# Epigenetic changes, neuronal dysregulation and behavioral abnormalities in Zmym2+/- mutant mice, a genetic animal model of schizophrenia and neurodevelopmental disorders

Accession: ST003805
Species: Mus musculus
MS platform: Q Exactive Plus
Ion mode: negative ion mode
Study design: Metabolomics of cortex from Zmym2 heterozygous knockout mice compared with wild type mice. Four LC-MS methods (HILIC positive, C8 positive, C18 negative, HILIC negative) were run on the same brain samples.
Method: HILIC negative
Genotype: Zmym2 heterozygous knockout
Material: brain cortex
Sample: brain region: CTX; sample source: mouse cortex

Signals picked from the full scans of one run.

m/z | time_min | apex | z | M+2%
329.249 | 3.10 | 4.4e6 | 1 | -
309.280 | 3.10 | 9.6e6 | 1 | -
305.249 | 3.12 | 1.4e7 | 1 | -
303.233 | 3.13 | 7.2e8 | 1 | 2
307.265 | 3.13 | 3.3e6 | - | -
385.237 | 3.13 | 2.8e6 | - | -
259.243 | 3.13 | 2.6e6 | 1 | -
302.722 | 3.13 | 1.9e6 | - | -
284.268 | 3.13 | 3.2e7 | - | -
114.056 | 3.14 | 9.0e6 | - | -
283.264 | 3.14 | 1.7e8 | - | -
285.271 | 3.14 | 3.5e6 | - | -
281.249 | 3.15 | 2.8e8 | 1 | 2
301.218 | 3.15 | 2.8e6 | - | -
92.025 | 3.16 | 5.9e6 | - | -
279.233 | 3.17 | 3.0e7 | 1 | -
269.249 | 3.17 | 2.6e6 | 1 | -
267.233 | 3.17 | 1.5e6 | 1 | -
277.218 | 3.17 | 1.5e6 | 1 | -
135.031 | 3.18 | 1.9e8 | - | -
148.044 | 3.18 | 5.5e6 | 1 | -
124.999 | 3.18 | 1.9e6 | - | -
255.233 | 3.18 | 2.2e8 | 1 | 1
253.218 | 3.18 | 2.2e7 | 1 | 6
92.025 | 3.18 | 9.6e6 | 1 | -
123.991 | 3.18 | 2.2e6 | - | -
147.045 | 3.18 | 2.6e6 | - | -
136.028 | 3.20 | 2.8e6 | 1 | -
123.991 | 3.20 | 2.0e6 | - | -
135.031 | 3.21 | 2.0e8 | 1 | -
92.025 | 3.21 | 1.0e7 | - | -
147.045 | 3.21 | 4.8e6 | - | -
210.008 | 3.21 | 3.5e6 | 1 | -
164.072 | 3.22 | 2.8e7 | 1 | -
248.973 | 3.22 | 1.2e7 | 1 | -
293.052 | 3.22 | 4.0e6 | - | -
319.228 | 3.23 | 3.0e6 | 1 | 3
124.999 | 3.23 | 2.8e6 | - | -
227.202 | 3.24 | 4.1e6 | 1 | -
123.992 | 3.26 | 2.5e6 | - | -
124.999 | 3.27 | 2.9e6 | - | -
88.040 | 3.27 | 3.6e6 | - | -
123.992 | 3.28 | 2.4e6 | - | -
168.963 | 3.28 | 1.8e6 | - | -
173.093 | 3.28 | 1.7e6 | 1 | -
154.948 | 3.29 | 9.0e6 | 1 | 6
186.974 | 3.29 | 3.0e6 | - | -
172.958 | 3.30 | 8.4e6 | - | -
124.999 | 3.31 | 2.7e6 | - | -
175.043 | 3.33 | 1.2e7 | - | -
88.040 | 3.33 | 1.9e7 | - | -
88.040 | 3.36 | 2.4e7 | 1 | -
271.062 | 3.37 | 3.5e6 | 1 | -
267.074 | 3.39 | 1.1e8 | 1 | -
88.040 | 3.39 | 1.9e7 | - | -
557.138 | 3.40 | 1.7e6 | - | -
124.999 | 3.41 | 2.3e6 | - | -
166.018 | 3.43 | 5.6e6 | 1 | 5
123.991 | 3.43 | 1.7e6 | - | -
88.040 | 3.43 | 5.1e6 | - | -
203.083 | 3.45 | 4.5e6 | 1 | -
123.992 | 3.45 | 1.8e6 | - | -
123.992 | 3.47 | 1.8e6 | - | -
146.966 | 3.49 | 1.9e6 | - | -
124.999 | 3.51 | 2.0e6 | - | -
103.004 | 3.52 | 2.7e6 | 1 | 1
75.009 | 3.52 | 1.8e6 | 1 | -
123.992 | 3.52 | 1.7e6 | - | -
124.999 | 3.53 | 2.0e6 | - | -
117.056 | 3.54 | 2.6e6 | 1 | 1
178.018 | 3.55 | 1.2e7 | 1 | 4
123.992 | 3.58 | 1.5e6 | - | -
79.957 | 3.58 | 3.6e6 | - | -
103.040 | 3.59 | 2.6e6 | 1 | -
71.014 | 3.61 | 1.6e6 | - | -
124.991 | 3.61 | 1.9e7 | 1 | 4
126.012 | 3.62 | 1.4e6 | - | -
127.051 | 3.63 | 2.7e6 | - | -
124.002 | 3.63 | 2.3e6 | - | -
118.051 | 3.64 | 3.3e6 | - | -
124.003 | 3.65 | 3.4e6 | - | -
128.035 | 3.65 | 2.6e6 | - | -
124.011 | 3.65 | 2.6e6 | 1 | 98
125.004 | 3.65 | 1.7e6 | - | -
74.025 | 3.65 | 1.4e6 | - | -
79.957 | 3.66 | 1.9e7 | - | -
125.007 | 3.66 | 3.4e6 | - | -
499.052 | 3.66 | 1.6e6 | 1 | 19
249.022 | 3.67 | 7.7e6 | - | -
106.981 | 3.67 | 1.7e6 | - | -
71.014 | 3.67 | 7.9e6 | 1 | -
124.007 | 3.68 | 5.0e8 | 1 | 4
79.957 | 3.68 | 2.3e7 | - | -
127.051 | 3.68 | 1.6e7 | - | -
145.062 | 3.69 | 7.2e7 | - | -
109.041 | 3.69 | 2.9e6 | - | -
79.957 | 3.70 | 1.5e7 | - | -
101.072 | 3.70 | 2.1e6 | 1 | -
127.051 | 3.72 | 2.5e7 | 1 | 1
109.041 | 3.72 | 4.3e6 | 1 | 2
145.062 | 3.72 | 1.1e8 | 1 | 1
89.024 | 3.72 | 3.0e7 | - | -
128.035 | 3.72 | 1.1e7 | - | -
175.043 | 3.72 | 2.7e6 | - | -
125.036 | 3.72 | 1.5e6 | - | -
180.067 | 3.73 | 6.8e6 | 1 | -
101.072 | 3.73 | 2.3e6 | - | -
102.056 | 3.74 | 2.0e6 | - | -
89.024 | 3.75 | 6.9e7 | 1 | -
271.004 | 3.75 | 2.7e6 | - | -
89.024 | 3.76 | 9.0e7 | - | -
232.925 | 3.77 | 6.1e6 | - | -
208.935 | 3.77 | 2.4e6 | - | -
89.024 | 3.78 | 1.7e8 | - | -
322.115 | 3.79 | 7.0e6 | 1 | 3
298.990 | 3.80 | 3.1e6 | - | -
89.024 | 3.81 | 2.9e8 | 1 | -
102.056 | 3.81 | 1.1e7 | - | -
87.009 | 3.81 | 2.5e6 | 1 | 16
91.029 | 3.83 | 2.2e6 | - | -
187.042 | 3.83 | 2.2e7 | 1 | 1
221.013 | 3.83 | 2.0e7 | - | -
186.046 | 3.83 | 5.1e6 | 1 | 27
74.025 | 3.83 | 2.4e6 | - | -
92.928 | 3.83 | 1.6e6 | - | -
89.024 | 3.83 | 3.1e8 | - | -
468.327 | 3.85 | 4.6e7 | 1 | 5
129.039 | 3.85 | 3.7e6 | - | -
467.321 | 3.85 | 2.0e6 | - | -
89.024 | 3.86 | 1.9e8 | - | -
74.025 | 3.86 | 3.1e6 | - | -
131.046 | 3.86 | 1.9e6 | - | -
127.051 | 3.86 | 1.5e6 | - | -
128.035 | 3.87 | 9.7e7 | - | -
218.104 | 3.87 | 7.0e7 | 1 | 1
88.040 | 3.87 | 6.3e6 | 1 | -
189.041 | 3.87 | 3.8e6 | 1 | -
146.082 | 3.87 | 3.4e6 | 1 | -
185.022 | 3.87 | 2.1e6 | 1 | -
92.928 | 3.87 | 1.7e6 | - | -
126.020 | 3.87 | 1.5e6 | - | -
131.046 | 3.88 | 2.8e6 | 1 | -
113.036 | 3.88 | 1.6e6 | - | -
232.925 | 3.90 | 6.8e6 | - | -
128.035 | 3.91 | 1.0e8 | 1 | 1
175.043 | 3.92 | 4.1e6 | - | -
131.046 | 3.93 | 1.7e6 | - | -
154.948 | 3.94 | 4.6e6 | - | -
129.019 | 3.94 | 2.0e6 | - | -
124.007 | 3.94 | 2.0e6 | - | -
187.073 | 3.96 | 1.7e6 | 1 | -
154.948 | 3.96 | 6.4e6 | - | -
139.015 | 3.96 | 5.9e6 | - | -
182.021 | 3.97 | 8.9e6 | - | -
104.035 | 3.98 | 6.7e6 | - | -
129.019 | 3.98 | 5.2e6 | 1 | 1
119.035 | 3.98 | 3.1e6 | 1 | -
146.046 | 3.98 | 2.0e6 | 1 | -
124.999 | 3.99 | 1.4e6 | 1 | -
74.025 | 4.00 | 3.5e6 | - | -
214.049 | 4.01 | 3.7e6 | - | -
333.050 | 4.02 | 1.4e6 | - | -
74.025 | 4.02 | 3.9e6 | 1 | -
104.035 | 4.03 | 1.2e7 | - | -
154.948 | 4.04 | 6.7e6 | 1 | -
231.060 | 4.04 | 1.5e6 | 1 | 2
124.999 | 4.04 | 1.4e6 | 1 | -
74.025 | 4.05 | 3.6e6 | - | -
89.024 | 4.06 | 4.7e6 | - | -
135.030 | 4.08 | 2.2e6 | - | -
245.043 | 4.12 | 3.2e6 | 1 | 2
124.999 | 4.13 | 1.4e6 | - | -
105.019 | 4.15 | 6.8e6 | 1 | 1
163.025 | 4.18 | 5.4e6 | 1 | 1
103.004 | 4.18 | 1.0e7 | 1 | 1
89.024 | 4.19 | 3.2e6 | - | -
89.024 | 4.22 | 3.9e6 | - | -
75.009 | 4.22 | 1.0e7 | 1 | -
135.030 | 4.25 | 1.3e8 | 1 | -
75.009 | 4.25 | 1.7e7 | - | -
89.024 | 4.25 | 4.2e6 | - | -
135.030 | 4.26 | 1.4e8 | 1 | -
75.009 | 4.26 | 1.7e7 | 1 | 1
136.033 | 4.26 | 6.5e6 | - | -
293.049 | 4.28 | 1.0e7 | 1 | 2
137.034 | 4.28 | 1.5e6 | - | -
220.008 | 4.28 | 5.9e6 | 1 | -
308.099 | 4.34 | 2.7e6 | 1 | 2
165.041 | 4.34 | 1.6e6 | 1 | 2
207.070 | 4.36 | 2.6e6 | 1 | -
172.958 | 4.38 | 9.2e6 | - | -
154.948 | 4.38 | 9.1e6 | 1 | 7
175.043 | 4.38 | 9.5e6 | - | -
131.083 | 4.39 | 2.0e6 | - | -
168.963 | 4.39 | 1.6e6 | - | -
173.105 | 4.39 | 3.0e6 | - | -
141.017 | 4.40 | 1.3e7 | - | -
186.974 | 4.40 | 3.0e6 | - | -
232.925 | 4.40 | 1.4e6 | - | -
89.025 | 4.42 | 2.4e6 | - | -
135.030 | 4.48 | 2.8e6 | - | -
239.115 | 4.50 | 7.8e6 | 1 | 1
273.038 | 4.52 | 4.0e7 | 1 | 2
195.051 | 4.52 | 2.5e6 | 1 | -
173.009 | 4.55 | 5.8e6 | 1 | -
142.999 | 4.55 | 1.6e6 | - | -
89.024 | 4.59 | 2.0e6 | - | -
225.100 | 4.59 | 4.5e6 | - | -
151.026 | 4.60 | 1.3e7 | - | -
141.017 | 4.62 | 1.5e7 | - | -
172.958 | 4.62 | 9.7e6 | - | -
186.974 | 4.62 | 2.9e6 | - | -
168.963 | 4.62 | 1.7e6 | - | -
154.948 | 4.63 | 9.8e6 | 1 | 6
151.026 | 4.64 | 2.2e7 | - | -
151.026 | 4.66 | 3.2e7 | - | -
151.026 | 4.68 | 4.1e7 | 1 | -
152.030 | 4.71 | 2.7e6 | - | -
151.026 | 4.73 | 5.5e7 | 1 | -
151.026 | 4.76 | 6.0e7 | 1 | -
175.025 | 4.76 | 2.5e6 | 1 | 2
151.026 | 4.80 | 8.4e7 | 1 | -
108.020 | 4.80 | 1.8e6 | 1 | -
89.024 | 4.80 | 1.6e6 | - | -
151.026 | 4.82 | 7.4e7 | - | -
175.043 | 4.88 | 3.9e6 | - | -
142.999 | 4.93 | 2.5e6 | - | -
173.009 | 4.96 | 9.3e6 | - | -
142.999 | 4.96 | 2.6e6 | - | -
102.056 | 5.01 | 1.1e7 | - | -
146.046 | 5.02 | 4.5e7 | - | -
129.039 | 5.03 | 1.6e6 | - | -
88.040 | 5.04 | 7.4e6 | - | -
102.056 | 5.04 | 4.2e7 | - | -
129.039 | 5.05 | 2.5e6 | 1 | -
146.046 | 5.06 | 1.6e8 | - | -
337.063 | 5.06 | 2.0e6 | 1 | -
102.056 | 5.07 | 5.9e7 | - | -
114.020 | 5.07 | 2.3e6 | - | -
146.046 | 5.07 | 1.8e8 | 1 | 1
128.035 | 5.07 | 5.7e7 | 1 | 1
168.028 | 5.07 | 7.1e6 | 1 | -
315.081 | 5.07 | 5.4e6 | 1 | -
88.040 | 5.07 | 3.0e7 | - | -
103.059 | 5.09 | 2.2e6 | - | -
114.020 | 5.09 | 4.6e6 | 1 | -
88.040 | 5.10 | 4.7e7 | 1 | -
301.066 | 5.10 | 4.3e6 | - | -
132.030 | 5.10 | 1.4e8 | 1 | 1
115.004 | 5.10 | 1.8e7 | 1 | 1
114.020 | 5.10 | 5.8e6 | - | -
71.014 | 5.11 | 2.0e6 | 1 | -
88.040 | 5.12 | 4.6e7 | 1 | 1
287.050 | 5.13 | 3.8e6 | - | -
141.017 | 5.21 | 3.7e6 | 1 | 1
145.098 | 5.21 | 4.3e6 | 1 | -
98.972 | 5.32 | 4.5e6 | - | -
98.972 | 5.36 | 5.9e6 | - | -
154.948 | 5.39 | 4.4e6 | - | -
98.972 | 5.40 | 5.5e6 | - | -
154.948 | 5.41 | 4.4e6 | 1 | -
154.948 | 5.48 | 4.8e6 | - | -
154.948 | 5.60 | 5.2e6 | 1 | -
154.948 | 5.70 | 5.2e6 | - | -
76.970 | 5.81 | 1.4e6 | - | -
445.054 | 5.83 | 1.5e6 | 1 | 3
154.948 | 5.86 | 5.5e6 | - | -
76.970 | 5.90 | 1.4e6 | - | -
154.948 | 5.92 | 6.0e6 | - | -
154.948 | 5.95 | 5.7e6 | - | -
76.970 | 5.97 | 1.4e6 | - | -
141.017 | 5.97 | 1.8e6 | - | -
168.043 | 6.03 | 5.7e6 | - | -
154.948 | 6.07 | 6.0e6 | 1 | -
154.948 | 6.10 | 5.9e6 | - | -
154.948 | 6.14 | 6.2e6 | - | -
76.970 | 6.18 | 1.4e6 | - | -
154.948 | 6.25 | 6.5e6 | - | -
76.970 | 6.28 | 1.4e6 | - | -
172.958 | 6.29 | 7.7e6 | - | -
76.970 | 6.39 | 1.5e6 | - | -
154.948 | 6.40 | 6.5e6 | - | -
88.040 | 6.44 | 3.4e6 | - | -
76.970 | 6.44 | 1.6e6 | - | -
175.043 | 6.46 | 5.9e6 | - | -
156.030 | 6.46 | 2.6e6 | - | -
188.057 | 6.47 | 5.1e6 | 1 | 1
88.040 | 6.47 | 1.2e7 | - | -
156.030 | 6.48 | 4.9e6 | - | -
78.959 | 6.48 | 8.6e6 | - | -
78.959 | 6.49 | 8.7e6 | - | -
140.012 | 6.49 | 8.5e6 | 1 | 1
71.014 | 6.50 | 1.5e6 | - | -
115.004 | 6.51 | 1.3e7 | - | -
132.030 | 6.54 | 2.4e6 | - | -
71.014 | 6.54 | 2.4e6 | - | -
71.014 | 6.55 | 2.8e6 | - | -
78.959 | 6.56 | 3.6e6 | - | -
88.040 | 6.57 | 5.1e7 | 1 | -
132.030 | 6.57 | 3.0e6 | 1 | -
96.993 | 6.58 | 2.2e6 | 1 | -
174.041 | 6.59 | 3.8e8 | 1 | 1
130.051 | 6.59 | 9.8e7 | 1 | 1
114.020 | 6.59 | 3.2e7 | - | -
115.004 | 6.59 | 2.3e7 | 1 | 1
156.030 | 6.59 | 2.0e7 | 1 | -
112.040 | 6.59 | 8.7e6 | 1 | -
71.014 | 6.59 | 3.0e6 | - | -
173.818 | 6.59 | 1.5e6 | - | -
88.040 | 6.59 | 5.2e7 | 1 | -
115.004 | 6.60 | 2.0e7 | - | -
161.046 | 6.61 | 1.6e6 | - | -
78.959 | 6.63 | 1.4e6 | - | -
147.030 | 6.65 | 9.8e6 | 1 | 1
129.019 | 6.65 | 8.6e6 | 1 | 1
73.030 | 6.66 | 1.9e6 | - | -
115.004 | 6.69 | 1.6e7 | - | -
73.030 | 6.69 | 2.6e6 | 1 | -
117.019 | 6.69 | 4.5e6 | 1 | -
71.014 | 6.70 | 2.7e6 | - | -
73.030 | 6.70 | 2.3e6 | - | -
89.024 | 6.71 | 3.6e6 | - | -
135.030 | 6.71 | 3.6e6 | 1 | 1
115.004 | 6.72 | 3.3e7 | - | -
71.014 | 6.74 | 5.7e6 | - | -
115.004 | 6.74 | 5.4e7 | - | -
133.014 | 6.74 | 9.6e7 | 1 | -
72.993 | 6.74 | 2.3e6 | - | -
89.024 | 6.75 | 5.8e6 | - | -
133.014 | 6.77 | 1.1e8 | 1 | -
115.004 | 6.77 | 6.1e7 | 1 | -
72.993 | 6.77 | 2.7e6 | - | -
135.030 | 6.77 | 2.6e6 | - | -
71.014 | 6.78 | 6.7e6 | 1 | -
89.024 | 6.78 | 6.3e6 | 1 | 1
72.993 | 6.78 | 2.3e6 | 1 | -
72.993 | 6.81 | 1.6e6 | - | -
154.948 | 6.86 | 5.2e6 | - | -
89.024 | 6.86 | 1.4e6 | - | -
154.948 | 6.92 | 5.1e6 | - | -
154.948 | 7.02 | 5.5e6 | - | -
175.043 | 7.02 | 3.2e6 | - | -
156.991 | 7.02 | 3.5e6 | 1 | 1
154.948 | 7.06 | 5.1e6 | - | -
96.970 | 7.10 | 1.5e6 | - | -
96.970 | 7.11 | 1.8e6 | - | -
154.948 | 7.12 | 5.4e6 | - | -
96.970 | 7.15 | 2.3e6 | - | -
154.948 | 7.16 | 5.0e6 | - | -
78.959 | 7.18 | 3.6e6 | - | -
96.960 | 7.18 | 2.2e6 | - | -
96.960 | 7.21 | 3.6e6 | - | -
88.988 | 7.22 | 1.5e6 | 1 | 1
78.959 | 7.22 | 7.8e6 | - | -
96.970 | 7.23 | 1.7e6 | - | -
110.985 | 7.23 | 3.1e6 | 1 | -
96.970 | 7.24 | 1.7e6 | - | -
259.023 | 7.25 | 5.7e6 | 1 | 2
154.948 | 7.49 | 6.2e6 | - | -
165.020 | 7.49 | 1.5e6 | 1 | -
121.030 | 7.50 | 2.6e6 | 1 | 1
154.948 | 7.52 | 6.1e6 | - | -
154.948 | 7.56 | 6.6e6 | - | -
154.948 | 7.60 | 6.4e6 | 1 | -
154.948 | 7.62 | 6.6e6 | - | -
154.948 | 7.66 | 6.3e6 | - | -
154.948 | 7.78 | 7.2e6 | - | -
154.948 | 7.82 | 7.3e6 | 1 | -
232.925 | 7.83 | 1.4e6 | - | -
96.970 | 7.90 | 2.9e6 | - | -
78.959 | 7.91 | 6.9e6 | - | -
78.959 | 7.93 | 9.7e6 | - | -
78.959 | 7.93 | 1.1e7 | - | -
78.959 | 7.95 | 2.0e7 | - | -
78.959 | 7.97 | 3.0e7 | - | -
96.970 | 7.97 | 2.4e7 | - | -
88.988 | 7.97 | 1.6e6 | - | -
78.959 | 7.99 | 3.9e7 | - | -
78.959 | 8.01 | 4.6e7 | - | -
96.969 | 8.01 | 3.9e7 | 1 | 1
174.947 | 8.01 | 9.4e6 | - | -
232.903 | 8.01 | 1.6e6 | - | -
176.936 | 8.03 | 8.9e6 | 1 | -
194.947 | 8.03 | 3.6e6 | - | -
168.991 | 8.03 | 2.7e6 | - | -
236.903 | 8.03 | 2.1e6 | - | -
158.926 | 8.03 | 1.5e6 | - | -
96.970 | 8.05 | 3.3e7 | - | -
234.914 | 8.06 | 4.0e6 | - | -
261.073 | 8.07 | 2.1e6 | 1 | 3
78.959 | 8.08 | 2.9e7 | - | -
88.988 | 8.08 | 2.0e6 | 1 | 3
94.981 | 8.10 | 1.5e6 | - | -
303.084 | 8.13 | 8.3e6 | 1 | 2
285.073 | 8.13 | 1.6e7 | 1 | 2
128.035 | 8.16 | 2.0e6 | - | -
96.970 | 8.18 | 6.1e6 | 1 | -
78.959 | 8.18 | 9.4e6 | - | -
78.959 | 8.20 | 6.7e6 | - | -
96.970 | 8.20 | 5.2e6 | - | -
